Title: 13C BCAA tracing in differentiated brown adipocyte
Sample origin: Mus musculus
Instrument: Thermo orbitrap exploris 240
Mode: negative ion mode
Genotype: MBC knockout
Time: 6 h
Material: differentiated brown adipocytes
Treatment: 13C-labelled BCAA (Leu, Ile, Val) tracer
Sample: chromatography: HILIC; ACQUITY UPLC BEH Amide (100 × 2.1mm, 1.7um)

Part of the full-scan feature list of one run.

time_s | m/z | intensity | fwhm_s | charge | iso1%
132 | 292.892 | 1.5e5 | 15 | - | -
132 | 195.014 | 9.8e4 | 18 | - | -
132 | 293.946 | 9.7e4 | 7 | - | -
132 | 169.027 | 8.5e4 | 4 | - | -
132 | 307.134 | 8.4e4 | 13 | - | -
132 | 337.024 | 8.3e4 | 8 | - | -
132 | 143.108 | 7.3e4 | 11 | - | -
133 | 99.009 | 2.5e5 | 6 | - | -
133 | 118.970 | 8.9e4 | 21 | - | -
133 | 208.935 | 7.7e4 | 12 | - | -
133 | 216.046 | 7.2e4 | 8 | - | -
133 | 133.051 | 7.0e4 | 11 | - | -
134 | 116.973 | 2.8e5 | 21 | - | -
134 | 203.086 | 2.0e5 | 22 | - | -
134 | 270.075 | 7.1e4 | 9 | - | -
134 | 303.086 | 6.7e4 | 8 | - | -
134 | 236.086 | 6.4e4 | 12 | - | -
134 | 227.129 | 6.3e4 | 9 | - | -
134 | 202.083 | 7.5e5 | 14 | - | -
134 | 306.131 | 5.7e5 | 14 | - | -
134 | 145.087 | 1.2e5 | 20 | - | -
134 | 226.013 | 1.1e5 | 13 | - | -
134 | 95.952 | 6.2e4 | 8 | - | -
135 | 202.073 | 5.7e5 | 22 | - | -
135 | 138.971 | 1.3e5 | 27 | - | -
135 | 416.022 | 7.9e4 | 43 | - | -
135 | 345.091 | 7.8e4 | 22 | - | -
135 | 109.041 | 7.4e4 | 25 | - | -
136 | 253.000 | 9.2e5 | 7 | - | -
136 | 171.997 | 5.6e5 | 7 | - | -
136 | 171.002 | 4.9e5 | 7 | 1 | 15
136 | 228.956 | 4.5e5 | 7 | - | -
136 | 364.983 | 3.7e5 | 6 | - | -
136 | 96.960 | 2.4e5 | 8 | - | -
136 | 288.092 | 1.3e5 | 13 | - | -
136 | 335.003 | 1.1e5 | 6 | - | -
136 | 399.071 | 8.2e4 | 7 | - | -
136 | 273.056 | 8.0e4 | 13 | - | -
136 | 401.054 | 7.3e4 | 5 | - | -
136 | 313.933 | 6.9e4 | 8 | - | -
136 | 192.979 | 6.6e4 | 4 | - | -
137 | 170.992 | 5.6e5 | 7 | - | -
137 | 271.949 | 1.9e5 | 8 | - | -
137 | 170.989 | 1.8e5 | 5 | - | -
137 | 202.069 | 1.8e5 | 7 | - | -
137 | 202.090 | 1.5e5 | 24 | - | -
137 | 171.006 | 1.5e5 | 6 | - | -
137 | 230.953 | 1.3e5 | 8 | - | -
137 | 268.974 | 9.2e4 | 7 | - | -
137 | 343.001 | 8.5e4 | 5 | - | -
137 | 257.970 | 7.0e4 | 6 | - | -
137 | 309.071 | 7.0e4 | 13 | - | -
137 | 380.957 | 6.5e4 | 5 | - | -
138 | 191.013 | 7.8e5 | 10 | 1 | 6
138 | 282.086 | 9.8e4 | 13 | - | -
138 | 195.008 | 8.6e4 | 16 | - | -
139 | 265.041 | 3.3e5 | 13 | - | -
139 | 340.952 | 1.6e5 | 8 | - | -
139 | 264.048 | 1.1e5 | 13 | - | -
139 | 357.082 | 1.1e5 | 15 | - | -
139 | 425.930 | 8.0e4 | 8 | - | -
139 | 198.980 | 7.5e4 | 9 | - | -
139 | 287.089 | 9.0e5 | 13 | - | -
139 | 180.038 | 3.3e5 | 36 | - | -
139 | 298.078 | 2.1e5 | 13 | - | -
139 | 184.062 | 7.4e4 | 12 | - | -
139 | 166.059 | 6.1e4 | 19 | - | -
140 | 235.082 | 4.3e5 | 15 | - | -
140 | 261.038 | 2.5e5 | 21 | - | -
140 | 171.003 | 2.3e5 | 10 | - | -
140 | 271.059 | 1.9e5 | 13 | - | -
140 | 182.989 | 1.7e5 | 64 | - | -
140 | 107.050 | 1.5e5 | 39 | - | -
141 | 325.151 | 4.6e5 | 18 | 1 | 17
141 | 185.022 | 3.4e5 | 9 | - | -
141 | 295.104 | 2.7e5 | 15 | - | -
141 | 328.125 | 1.8e5 | 13 | - | -
141 | 212.041 | 1.5e5 | 7 | - | -
141 | 349.104 | 1.3e5 | 10 | - | -
142 | 143.992 | 3.1e5 | 21 | - | -
142 | 87.045 | 1.7e5 | 4 | - | -
142 | 301.106 | 1.7e5 | 16 | - | -
142 | 245.114 | 1.4e5 | 16 | - | -
142 | 235.974 | 9.6e4 | 59 | - | -
142 | 236.994 | 9.2e4 | 23 | - | -
142 | 181.000 | 8.9e4 | 40 | - | -
142 | 143.071 | 7.6e4 | 45 | - | -
143 | 163.040 | 1.7e5 | 5 | - | -
143 | 113.991 | 1.7e5 | 13 | - | -
143 | 187.019 | 1.0e5 | 10 | - | -
143 | 271.082 | 6.2e4 | 9 | - | -
144 | 299.077 | 3.2e5 | 18 | - | -
144 | 351.220 | 7.2e4 | 21 | - | -
144 | 178.988 | 1.2e5 | 15 | - | -
144 | 217.017 | 7.5e4 | 16 | - | -
145 | 228.028 | 2.0e5 | 26 | - | -
145 | 206.007 | 1.8e5 | 14 | - | -
145 | 204.036 | 7.8e4 | 17 | - | -
145 | 231.099 | 7.4e4 | 16 | - | -
146 | 255.047 | 2.6e5 | 26 | - | -
146 | 219.990 | 1.0e5 | 13 | - | -
146 | 241.060 | 7.8e4 | 16 | - | -
146 | 121.033 | 6.3e4 | 7 | - | -
147 | 253.093 | 2.0e5 | 13 | - | -
147 | 193.072 | 1.4e5 | 10 | - | -
147 | 97.041 | 1.2e5 | 15 | - | -
147 | 205.083 | 8.6e4 | 14 | - | -
147 | 219.006 | 7.9e4 | 16 | - | -
147 | 285.036 | 6.3e4 | 17 | - | -
148 | 94.981 | 5.0e5 | 9 | - | -
148 | 268.079 | 9.2e4 | 13 | - | -
148 | 265.047 | 8.8e4 | 12 | - | -
148 | 180.034 | 8.2e5 | 8 | 1 | 9
148 | 203.033 | 7.4e5 | 15 | - | -
148 | 211.028 | 2.3e5 | 12 | - | -
148 | 167.997 | 1.4e5 | 9 | - | -
148 | 166.015 | 1.4e5 | 28 | - | -
149 | 182.040 | 6.0e5 | 7 | - | -
149 | 398.266 | 7.0e4 | 18 | - | -
149 | 316.036 | 6.3e4 | 21 | - | -
150 | 163.040 | 1.6e5 | 8 | - | -
151 | 171.986 | 5.7e5 | 3 | - | -
151 | 197.007 | 4.4e5 | 2 | - | -
151 | 225.098 | 2.1e5 | 12 | - | -
152 | 165.019 | 6.0e5 | 12 | 1 | 10
152 | 229.049 | 7.1e4 | 12 | - | -
153 | 401.240 | 2.6e5 | 16 | - | -
153 | 231.028 | 2.5e5 | 10 | - | -
153 | 90.018 | 1.5e5 | 4 | - | -
153 | 181.018 | 1.4e5 | 14 | - | -
153 | 179.989 | 5.5e5 | 64 | - | -
153 | 242.176 | 3.6e5 | 8 | 1 | 14
153 | 139.983 | 1.7e5 | 17 | - | -
153 | 161.914 | 1.1e5 | 25 | - | -
153 | 251.015 | 1.0e5 | 8 | - | -
153 | 201.906 | 7.6e4 | 40 | - | -
153 | 305.136 | 7.1e4 | 14 | - | -
153 | 374.221 | 6.6e4 | 12 | - | -
153 | 80.965 | 6.3e4 | 39 | - | -
153 | 245.984 | 6.1e4 | 28 | - | -
154 | 268.021 | 2.1e5 | 20 | - | -
154 | 426.261 | 1.0e5 | 10 | - | -
154 | 135.066 | 9.3e4 | 9 | - | -
154 | 170.046 | 6.2e4 | 12 | - | -
155 | 202.072 | 7.6e5 | 9 | - | -
155 | 222.964 | 5.6e5 | 18 | - | -
155 | 203.074 | 4.4e5 | 5 | - | -
155 | 162.940 | 2.3e5 | 54 | - | -
155 | 289.033 | 2.1e5 | 6 | - | -
155 | 264.013 | 1.4e5 | 20 | - | -
155 | 116.035 | 9.9e4 | 61 | - | -
155 | 356.171 | 8.2e4 | 31 | - | -
155 | 295.104 | 7.4e4 | 7 | - | -
155 | 184.938 | 6.6e4 | 8 | - | -
156 | 509.289 | 3.1e5 | 12 | 1 | 24
156 | 316.921 | 1.9e5 | 23 | - | -
156 | 270.089 | 1.3e5 | 15 | - | -
156 | 126.905 | 1.0e5 | 46 | - | -
156 | 207.954 | 8.3e4 | 24 | - | -
156 | 238.938 | 8.0e4 | 18 | - | -
156 | 168.989 | 7.8e4 | 15 | - | -
156 | 499.293 | 7.4e4 | 12 | - | -
156 | 97.004 | 6.8e4 | 13 | - | -
157 | 247.985 | 3.8e5 | 18 | - | -
157 | 197.057 | 2.2e5 | 43 | - | -
157 | 202.068 | 1.8e5 | 5 | - | -
157 | 130.014 | 1.8e5 | 30 | - | -
157 | 417.873 | 7.6e4 | 15 | - | -
157 | 283.042 | 7.5e4 | 10 | - | -
157 | 223.046 | 6.9e4 | 12 | - | -
158 | 90.019 | 6.8e5 | 18 | - | -
158 | 280.068 | 2.1e5 | 16 | - | -
158 | 308.008 | 1.7e5 | 19 | - | -
158 | 124.984 | 1.5e5 | 54 | - | -
158 | 243.899 | 1.1e5 | 19 | - | -
158 | 736.006 | 1.0e5 | 18 | - | -
158 | 227.093 | 9.4e4 | 19 | - | -
158 | 392.919 | 8.6e4 | 16 | - | -
158 | 323.198 | 7.2e4 | 19 | - | -
158 | 407.956 | 6.5e4 | 10 | - | -
159 | 144.967 | 5.7e5 | 27 | - | -
159 | 203.074 | 5.4e5 | 16 | - | -
159 | 203.085 | 3.3e5 | 16 | - | -
159 | 322.979 | 2.4e5 | 19 | - | -
159 | 182.997 | 2.2e5 | 22 | - | -
159 | 79.957 | 1.5e5 | 8 | - | -
159 | 225.044 | 1.3e5 | 20 | - | -
159 | 278.052 | 1.2e5 | 23 | - | -
159 | 114.995 | 1.1e5 | 33 | - | -
159 | 154.037 | 1.0e5 | 35 | - | -
159 | 293.042 | 9.7e4 | 13 | - | -
159 | 338.042 | 9.4e4 | 46 | - | -
159 | 214.029 | 8.7e4 | 35 | - | -
159 | 308.063 | 7.3e4 | 7 | - | -
159 | 281.151 | 6.7e4 | 22 | - | -
160 | 231.944 | 3.6e5 | 39 | - | -
160 | 131.071 | 3.4e5 | 31 | - | -
160 | 275.046 | 1.2e5 | 21 | - | -
160 | 332.895 | 1.1e5 | 22 | - | -
160 | 193.026 | 1.0e5 | 41 | - | -
